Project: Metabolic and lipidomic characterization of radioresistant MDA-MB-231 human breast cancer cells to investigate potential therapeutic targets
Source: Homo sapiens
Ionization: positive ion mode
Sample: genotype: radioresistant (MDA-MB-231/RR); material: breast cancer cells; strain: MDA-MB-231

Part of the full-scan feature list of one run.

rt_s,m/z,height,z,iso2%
108,596.1,1.8e4,-,-
109,1069.8,1.9e4,-,-
109,750.4,1.8e4,-,-
109,817.5,2.8e4,-,-
109,598.7,2.0e4,-,-
109,747.7,1.9e4,-,-
109,707.4,1.8e4,-,-
109,1036.6,2.4e4,-,-
109,766.2,2.1e4,-,-
109,796.4,1.9e4,-,-
109,1085.3,1.9e4,-,-
109,896.2,1.8e4,-,-
109,763.6,1.8e4,-,-
109,985.3,3.0e4,-,-
109,564.0,2.5e4,-,-
109,668.4,1.9e4,-,-
109,1033.1,1.8e4,-,-
109,829.1,1.8e4,-,-
109,724.4,1.7e4,-,-
109,593.0,3.1e4,-,-
109,732.1,2.2e4,-,-
109,772.6,2.2e4,-,-
109,579.5,2.1e4,-,-
109,590.7,2.1e4,-,-
109,523.1,1.7e4,-,-
109,767.4,1.7e4,-,-
109,782.8,2.9e4,-,-
109,793.5,2.6e4,1,-
109,776.4,2.0e4,-,-
109,810.3,1.9e4,-,-
109,622.6,1.8e4,-,-
109,926.6,1.8e4,-,-
109,1035.8,2.2e4,-,-
109,716.2,1.7e4,-,-
109,746.6,3.3e4,-,-
109,609.5,2.7e4,-,-
109,679.9,2.3e4,-,-
109,790.7,2.2e4,-,-
109,564.3,2.2e4,-,-
109,690.4,2.0e4,-,-
